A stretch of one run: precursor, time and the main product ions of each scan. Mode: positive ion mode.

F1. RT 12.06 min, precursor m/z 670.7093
mz = [216.929, 226.955, 321.199, 373.740, 417.267, 584.378, 656.194, 656.439, 666.946, 667.208, 667.459, 667.705, 667.929, 668.461, 670.706];
intensity = [2, 2, 1, 1, 1, 1, 1, 1, 2, 4, 5, 3, 2, 2, 100];

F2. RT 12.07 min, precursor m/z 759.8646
mz = [371.246, 402.259, 409.271, 431.286, 438.296, 460.302, 467.312, 489.329, 518.346, 554.375, 621.423, 679.465, 737.502, 740.243, 740.504, 744.846, 745.185, 745.518, 759.861];
intensity = [1, 1, 1, 1, 1, 1, 1, 1, 1, 1, 1, 1, 1, 1, 1, 1, 1, 1, 100];

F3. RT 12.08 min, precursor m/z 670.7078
mz = [158.966, 216.929, 352.213, 431.282, 445.297, 446.269, 453.298, 468.303, 505.332, 519.342, 562.384, 576.387, 656.687, 666.964, 667.202, 667.452, 667.705, 667.953, 668.464, 670.705];
intensity = [1, 1, 1, 1, 1, 1, 1, 1, 2, 1, 1, 1, 1, 1, 3, 4, 2, 1, 2, 100];

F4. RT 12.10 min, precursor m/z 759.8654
mz = [373.240, 375.244, 380.254, 389.254, 438.291, 447.302, 460.305, 467.313, 489.328, 491.326, 496.334, 518.350, 621.425, 723.490, 737.501, 740.245, 740.500, 740.738, 744.853, 745.177, 745.513, 758.284, 759.860];
intensity = [1, 1, 1, 1, 1, 1, 1, 1, 1, 1, 1, 1, 1, 1, 1, 1, 1, 1, 2, 1, 1, 1, 100];

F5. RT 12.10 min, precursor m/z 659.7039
mz = [158.969, 216.926, 226.957, 380.246, 389.250, 409.278, 447.300, 449.282, 482.325, 482.828, 487.326, 511.328, 533.363, 583.392, 644.939, 655.952, 656.199, 656.445, 656.687, 657.187, 657.440, 659.698];
intensity = [2, 5, 3, 2, 2, 2, 2, 1, 2, 1, 1, 2, 1, 2, 2, 2, 5, 7, 6, 1, 1, 100];

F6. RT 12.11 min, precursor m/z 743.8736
mz = [117.095, 371.244, 380.254, 389.257, 409.272, 409.775, 438.295, 447.297, 467.316, 467.820, 496.333, 505.341, 525.354, 525.864, 554.374, 563.379, 583.392, 621.423, 679.464, 725.832, 729.742, 737.501, 738.511, 739.999, 740.246, 740.497, 740.750, 741.003];
intensity = [21, 18, 41, 28, 44, 17, 44, 22, 51, 20, 26, 27, 23, 22, 20, 18, 18, 27, 21, 20, 20, 30, 18, 23, 95, 100, 84, 33];

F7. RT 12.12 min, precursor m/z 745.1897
mz = [117.096, 380.250, 389.253, 409.273, 438.290, 438.796, 447.296, 467.315, 467.814, 496.335, 496.832, 505.335, 525.356, 525.857, 554.379, 563.376, 583.399, 583.898, 621.418, 679.463, 725.498, 725.836, 728.991, 729.244, 729.493, 729.747, 737.507, 743.260, 745.185];
intensity = [1, 1, 1, 1, 2, 1, 1, 1, 1, 1, 1, 1, 1, 1, 1, 1, 1, 1, 1, 1, 1, 1, 1, 1, 1, 1, 1, 1, 100];

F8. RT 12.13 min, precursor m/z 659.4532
mz = [90.982, 107.971, 216.926, 218.919, 226.957, 438.298, 466.303, 644.937, 645.185, 655.946, 656.193, 656.440, 656.703, 656.941, 657.900, 659.447];
intensity = [3, 2, 3, 2, 5, 1, 2, 3, 2, 2, 5, 3, 3, 3, 2, 100];

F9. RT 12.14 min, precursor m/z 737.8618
mz = [117.097, 175.136, 186.126, 226.954, 233.180, 313.203, 351.229, 380.253, 380.754, 389.252, 409.270, 409.774, 410.271, 429.287, 438.292, 438.795, 447.297, 467.310, 467.814, 496.336, 496.839, 505.336, 525.353, 525.856, 554.373, 554.877, 555.381, 583.398, 583.896, 612.410, 641.441, 679.453, 692.716, 717.983, 718.232, 718.485];
intensity = [39, 18, 28, 20, 39, 28, 22, 58, 25, 38, 69, 26, 18, 18, 71, 22, 50, 100, 46, 68, 32, 37, 86, 29, 47, 29, 19, 26, 20, 27, 21, 21, 19, 29, 39, 31];

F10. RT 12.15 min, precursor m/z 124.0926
mz = [62.937, 77.046, 79.060, 83.065, 105.048, 106.072, 107.073, 108.076, 120.086, 121.093, 122.100, 124.091];
intensity = [4, 6, 7, 26, 5, 16, 16, 8, 5, 16, 59, 100];

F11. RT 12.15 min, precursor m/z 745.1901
mz = [117.096, 380.248, 389.255, 409.272, 438.291, 438.791, 447.295, 467.314, 467.815, 496.332, 505.336, 525.356, 554.371, 679.465, 728.993, 729.244, 729.491, 737.507, 743.258, 745.184];
intensity = [1, 1, 1, 1, 1, 1, 1, 1, 1, 1, 1, 1, 1, 1, 1, 1, 1, 1, 1, 100];

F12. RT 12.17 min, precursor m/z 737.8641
mz = [117.095, 157.107, 175.137, 186.126, 226.956, 313.204, 351.229, 371.249, 380.250, 389.254, 409.273, 409.777, 438.291, 438.792, 447.293, 467.314, 467.815, 468.316, 496.332, 496.836, 497.333, 505.338, 525.355, 525.855, 554.378, 554.880, 583.398, 612.422, 621.419, 641.436, 679.462, 717.982, 718.233, 718.488, 718.740, 735.491];
intensity = [28, 17, 27, 16, 50, 15, 38, 23, 55, 34, 61, 43, 62, 29, 36, 100, 35, 19, 61, 38, 15, 28, 51, 21, 37, 22, 34, 15, 19, 19, 15, 20, 40, 21, 20, 16];

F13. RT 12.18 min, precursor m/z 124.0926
mz = [62.936, 66.042, 77.043, 79.061, 80.053, 81.075, 83.065, 84.067, 95.056, 105.051, 106.070, 107.076, 109.082, 120.085, 121.092, 122.100, 124.092];
intensity = [3, 3, 4, 6, 2, 3, 23, 4, 3, 5, 20, 18, 6, 3, 26, 50, 100];

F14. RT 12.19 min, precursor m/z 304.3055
mz = [91.059, 92.065, 212.242, 213.247, 302.310, 304.303];
intensity = [83, 6, 100, 12, 6, 83];

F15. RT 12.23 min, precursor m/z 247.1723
mz = [83.066, 107.065, 124.091, 148.091, 149.091, 165.118];
intensity = [6, 8, 100, 23, 5, 12];

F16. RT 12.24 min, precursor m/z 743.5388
mz = [87.048, 99.087, 117.094, 157.126, 175.138, 215.148, 226.954, 233.177, 331.208, 351.234, 380.243, 389.250, 409.268, 438.289, 438.791, 447.294, 467.308, 467.807, 496.334, 496.841, 525.359, 554.376, 554.875, 563.378, 612.926, 621.427, 622.434, 679.463, 737.513, 738.512, 739.792, 739.996, 740.257, 740.502, 740.748];
intensity = [25, 29, 48, 32, 47, 23, 36, 37, 24, 24, 25, 39, 100, 77, 25, 73, 94, 42, 51, 31, 34, 45, 25, 37, 32, 38, 23, 49, 33, 27, 30, 29, 41, 65, 44];

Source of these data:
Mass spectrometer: impact
Preparation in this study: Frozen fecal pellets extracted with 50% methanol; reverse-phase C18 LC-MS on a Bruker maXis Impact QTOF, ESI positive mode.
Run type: pooled QC
Method: LC-MS C18 positive ESI, maXis Impact
Tags: Chagas, fecal, Trypanosoma cruzi
